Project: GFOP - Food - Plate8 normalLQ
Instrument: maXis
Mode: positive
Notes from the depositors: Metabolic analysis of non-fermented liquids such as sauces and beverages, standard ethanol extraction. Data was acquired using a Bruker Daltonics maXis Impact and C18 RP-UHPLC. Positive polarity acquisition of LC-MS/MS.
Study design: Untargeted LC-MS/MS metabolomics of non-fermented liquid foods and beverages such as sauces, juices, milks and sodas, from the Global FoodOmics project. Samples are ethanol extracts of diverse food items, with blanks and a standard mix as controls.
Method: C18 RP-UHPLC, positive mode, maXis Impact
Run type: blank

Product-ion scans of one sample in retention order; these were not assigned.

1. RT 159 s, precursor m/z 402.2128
102.0926 [4]; 123.1182 [13]; 124.1207 [5]; 145.0503 [25]; 162.0740 [4]; 202.1075 [100]; 203.1089 [12]; 402.2130 [17]

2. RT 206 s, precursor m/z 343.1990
99.0464 [6]; 102.0912 [6]; 123.1169 [17]; 143.0949 [11]; 145.0499 [61]; 162.0760 [4]; 202.1068 [100]; 203.1106 [14]; 228.1220 [5]; 243.1489 [12]; 324.2170 [7]

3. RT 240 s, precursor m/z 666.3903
133.0840 [5]; 539.9977 [5]; 622.0293 [100]; 623.0335 [17]

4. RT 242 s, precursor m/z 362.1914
89.0623 [13]; 133.0846 [11]; 149.0091 [12]; 359.6825 [11]; 362.1908 [100]

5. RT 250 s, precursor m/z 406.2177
89.0602 [17]; 133.0849 [22]; 144.0807 [7]; 149.0597 [13]; 207.0542 [9]; 221.1425 [10]; 233.0747 [7]; 321.1272 [6]; 403.7138 [11]; 406.2191 [100]

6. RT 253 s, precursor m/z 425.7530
87.0459 [30]; 89.0605 [79]; 133.0852 [100]; 177.1145 [43]; 221.1407 [23]; 251.0762 [31]; 403.2088 [25]

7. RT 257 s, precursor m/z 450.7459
89.0625 [28]; 102.0921 [12]; 133.0850 [40]; 177.1136 [12]; 447.7339 [16]; 448.2513 [13]; 450.7434 [100]

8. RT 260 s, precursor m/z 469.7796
87.0458 [14]; 89.0607 [52]; 124.0835 [24]; 133.0859 [100]; 144.0732 [17]; 166.0897 [15]; 177.1100 [20]; 221.1377 [18]; 277.0899 [15]; 283.1764 [19]

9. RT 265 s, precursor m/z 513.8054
89.0608 [66]; 133.0871 [90]; 144.0781 [58]; 166.0908 [22]; 177.1121 [100]; 221.1339 [35]; 333.0637 [27]

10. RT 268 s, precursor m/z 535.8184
89.0606 [50]; 133.0862 [100]; 144.0774 [26]; 177.1126 [52]

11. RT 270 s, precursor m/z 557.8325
89.0581 [25]; 133.0848 [100]; 144.0774 [59]; 166.0887 [57]; 177.1123 [54]; 178.1198 [23]

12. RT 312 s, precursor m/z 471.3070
84.0827 [6]; 102.0925 [100]; 103.0930 [5]; 123.1174 [24]; 128.1055 [12]; 184.1688 [6]; 471.3078 [45]

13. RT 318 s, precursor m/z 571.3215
123.1165 [32]; 202.1075 [60]; 284.1883 [4]; 324.2155 [38]; 325.2168 [5]; 331.1901 [12]; 332.1883 [4]; 371.2178 [100]; 372.2194 [19]; 397.2404 [5]; 524.3226 [8]; 571.3234 [43]

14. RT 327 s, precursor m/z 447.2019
119.0868 [11]; 129.0563 [5]; 133.0659 [100]; 134.0663 [11]; 149.0595 [6]; 151.0744 [5]; 297.1344 [7]

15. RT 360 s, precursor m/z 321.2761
127.0729 [4]; 139.0745 [4]; 209.1514 [100]; 210.1564 [10]; 321.2758 [12]

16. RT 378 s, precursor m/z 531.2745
119.0857 [100]; 120.0898 [10]; 133.0648 [14]; 135.0817 [9]; 263.1280 [7]; 437.1941 [27]; 438.1977 [6]

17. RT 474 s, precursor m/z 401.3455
86.0960 [5]; 125.0010 [13]; 184.0731 [100]; 185.0777 [5]; 264.2687 [63]; 265.2734 [24]; 354.3735 [5]; 399.3089 [6]

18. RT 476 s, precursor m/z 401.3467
125.0016 [9]; 184.0741 [100]; 185.0784 [8]; 264.2679 [58]; 265.2719 [11]

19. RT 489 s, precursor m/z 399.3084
86.0978 [5]; 124.9977 [8]; 184.0737 [100]; 185.0769 [7]; 264.2690 [72]; 265.2705 [8]; 278.2837 [5]; 399.3091 [51]

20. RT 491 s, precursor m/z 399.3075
124.9999 [11]; 175.0177 [7]; 184.0736 [100]; 185.0773 [6]; 250.2528 [5]; 264.2689 [72]; 265.2709 [12]; 354.3742 [4]; 399.3073 [8]

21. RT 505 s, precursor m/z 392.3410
86.0968 [8]; 124.9997 [17]; 184.0736 [100]; 264.2692 [46]; 265.2777 [5]

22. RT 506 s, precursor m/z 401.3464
124.9991 [9]; 184.0730 [100]; 185.0782 [7]; 264.2680 [56]; 265.2730 [13]

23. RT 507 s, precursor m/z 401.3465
86.0979 [6]; 124.9992 [11]; 184.0736 [100]; 264.2685 [59]; 265.2719 [13]

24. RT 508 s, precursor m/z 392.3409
86.0975 [10]; 125.0002 [17]; 184.0729 [100]; 185.0752 [4]; 264.2693 [50]; 265.2751 [8]

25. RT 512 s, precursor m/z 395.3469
125.0013 [5]; 184.0730 [100]; 185.0770 [8]; 264.2688 [34]; 265.2730 [18]

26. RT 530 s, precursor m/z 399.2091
86.0978 [4]; 124.9999 [10]; 184.0737 [100]; 250.2553 [4]; 264.2690 [63]; 265.2717 [9]; 354.3760 [4]

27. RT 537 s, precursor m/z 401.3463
125.0005 [9]; 184.0737 [100]; 185.0763 [6]; 264.2689 [56]; 265.2719 [13]

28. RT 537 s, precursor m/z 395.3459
86.0961 [5]; 124.9986 [10]; 184.0734 [100]; 185.0779 [9]; 264.2679 [38]; 265.2717 [11]

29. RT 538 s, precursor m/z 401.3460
86.0969 [4]; 125.0002 [13]; 184.0734 [100]; 185.0751 [7]; 250.2530 [5]; 264.2687 [61]; 265.2722 [12]

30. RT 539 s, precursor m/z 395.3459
86.0973 [5]; 125.0006 [14]; 184.0739 [100]; 185.0764 [10]; 264.2696 [34]; 265.2705 [14]

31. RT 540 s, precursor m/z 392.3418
124.9993 [15]; 184.0736 [100]; 264.2690 [48]; 265.2749 [10]

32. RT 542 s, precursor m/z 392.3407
86.0984 [8]; 104.1087 [4]; 125.0001 [20]; 184.0733 [100]; 185.0754 [8]; 236.2391 [5]; 264.2688 [56]; 265.2737 [11]; 354.3701 [5]

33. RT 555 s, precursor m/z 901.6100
184.0750 [14]; 265.9862 [5]; 266.9946 [19]; 267.9986 [10]; 282.0023 [5]; 283.9988 [100]; 285.0000 [17]; 600.6099 [9]; 601.6136 [5]; 618.6177 [16]; 619.6204 [11]; 627.3586 [6]; 645.3627 [5]; 646.3819 [5]; 865.5987 [6]; 883.6030 [5]; 897.7482 [6]; 898.7565 [5]

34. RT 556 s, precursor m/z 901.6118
184.0738 [10]; 266.9926 [14]; 267.9998 [5]; 282.0052 [5]; 283.9986 [100]; 284.9993 [14]; 310.0131 [6]; 600.6047 [10]; 618.6203 [15]; 619.6210 [8]; 627.3571 [4]; 645.3695 [6]; 865.6002 [5]

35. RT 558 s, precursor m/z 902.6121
184.0746 [10]; 266.9954 [20]; 268.0015 [6]; 282.0052 [5]; 283.9987 [100]; 285.0001 [15]; 285.9986 [7]; 310.0154 [4]; 600.6079 [9]; 601.6146 [4]; 618.6191 [16]; 619.6281 [7]; 627.3555 [4]; 865.5893 [6]

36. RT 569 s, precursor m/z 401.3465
86.0978 [6]; 125.0000 [12]; 184.0735 [100]; 185.0764 [6]; 250.2525 [6]; 264.2688 [58]; 265.2726 [10]

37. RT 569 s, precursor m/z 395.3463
125.0008 [16]; 184.0737 [100]; 185.0781 [6]; 186.0841 [4]; 236.2392 [4]; 264.2699 [34]; 265.2742 [10]

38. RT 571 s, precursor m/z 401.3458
86.0974 [4]; 125.0001 [12]; 184.0735 [100]; 185.0780 [6]; 264.2684 [69]; 265.2715 [14]

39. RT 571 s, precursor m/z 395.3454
86.0976 [5]; 125.0000 [15]; 184.0718 [100]; 185.0771 [12]; 236.2402 [6]; 264.2695 [32]; 265.2740 [18]; 393.3051 [5]

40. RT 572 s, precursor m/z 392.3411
86.0967 [9]; 125.0006 [11]; 184.0737 [100]; 185.0771 [6]; 250.2503 [7]; 264.2683 [57]; 265.2719 [12]

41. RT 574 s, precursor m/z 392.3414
86.0980 [4]; 125.0002 [18]; 184.0738 [100]; 185.0767 [7]; 250.2533 [5]; 264.2684 [55]; 265.2716 [17]

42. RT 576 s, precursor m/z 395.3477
109.1025 [4]; 124.9986 [15]; 184.0730 [100]; 185.0726 [5]; 236.2377 [6]; 264.2692 [37]; 265.2713 [20]

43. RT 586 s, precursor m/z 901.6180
184.0730 [11]; 265.9874 [8]; 266.9947 [18]; 268.0002 [6]; 282.0045 [7]; 283.9985 [100]; 284.9998 [21]; 286.0017 [7]; 310.0118 [7]; 600.6060 [12]; 601.6094 [6]; 618.6203 [24]; 619.6192 [8]; 627.3565 [6]; 865.5901 [6]; 897.7578 [7]; 898.7510 [10]; 899.7673 [6]

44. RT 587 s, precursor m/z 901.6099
184.0728 [11]; 265.9876 [5]; 266.9960 [22]; 267.9999 [7]; 282.0068 [6]; 283.9993 [100]; 285.0009 [17]; 286.0011 [5]; 310.0145 [6]; 600.6062 [8]; 618.6192 [17]; 619.6221 [10]; 865.5906 [5]; 866.5930 [5]; 883.6027 [5]; 897.7498 [7]; 898.7578 [8]; 899.7562 [5]

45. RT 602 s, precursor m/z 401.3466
86.0977 [5]; 125.0001 [11]; 184.0734 [100]; 185.0763 [6]; 250.2528 [5]; 264.2684 [58]; 265.2720 [12]

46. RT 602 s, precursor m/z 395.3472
124.9995 [10]; 184.0734 [100]; 185.0736 [8]; 264.2680 [41]; 265.2722 [22]

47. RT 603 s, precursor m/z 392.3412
86.0978 [5]; 124.9995 [15]; 184.0735 [100]; 185.0761 [6]; 250.2528 [8]; 264.2682 [47]; 265.2715 [5]

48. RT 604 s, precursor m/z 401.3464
86.0978 [4]; 125.0008 [12]; 184.0735 [100]; 185.0777 [6]; 250.2525 [5]; 264.2691 [61]; 265.2727 [14]

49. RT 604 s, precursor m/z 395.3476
86.0974 [5]; 125.0006 [16]; 184.0736 [100]; 185.0756 [9]; 264.2685 [48]; 265.2724 [16]

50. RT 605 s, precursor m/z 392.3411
86.0987 [5]; 125.0012 [13]; 184.0739 [100]; 185.0758 [7]; 250.2544 [6]; 264.2691 [58]; 265.2701 [6]; 354.3746 [5]

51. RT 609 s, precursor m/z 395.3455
86.0962 [5]; 124.9991 [9]; 184.0742 [100]; 185.0786 [11]; 236.2435 [5]; 251.2577 [4]; 264.2685 [41]; 265.2714 [19]

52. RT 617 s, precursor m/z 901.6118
184.0724 [7]; 265.9862 [9]; 266.9954 [19]; 268.0026 [6]; 282.0025 [7]; 283.9998 [100]; 285.0009 [21]; 285.9995 [6]; 310.0143 [7]; 600.6105 [9]; 618.6212 [16]; 619.6255 [8]; 627.3674 [5]; 645.3762 [5]; 865.5868 [6]; 897.7562 [18]; 898.7574 [26]; 899.7610 [12]

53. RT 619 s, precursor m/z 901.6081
184.0732 [11]; 265.9874 [7]; 266.9946 [14]; 268.0016 [8]; 282.0025 [5]; 283.9987 [100]; 285.0002 [19]; 286.0004 [5]; 310.0157 [6]; 600.6090 [8]; 601.6085 [8]; 618.6187 [19]; 619.6183 [6]; 627.3624 [6]; 645.3677 [7]; 897.7498 [18]; 898.7584 [28]; 899.7565 [13]

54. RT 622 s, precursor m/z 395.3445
124.9995 [19]; 184.0734 [100]; 185.0760 [6]; 264.2692 [41]; 265.2744 [14]

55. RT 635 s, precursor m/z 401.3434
86.0970 [6]; 124.9995 [15]; 184.0736 [100]; 185.0756 [7]; 250.2551 [6]; 264.2685 [61]; 265.2716 [15]; 354.3761 [5]

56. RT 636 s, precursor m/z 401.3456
86.0979 [5]; 125.0007 [14]; 184.0736 [100]; 185.0774 [7]; 250.2504 [6]; 264.2679 [59]; 265.2723 [9]; 399.3049 [4]

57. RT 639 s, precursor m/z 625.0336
540.0062 [10]; 622.0293 [100]; 623.0320 [18]

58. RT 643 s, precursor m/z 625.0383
540.0057 [10]; 622.0289 [100]; 623.0315 [17]
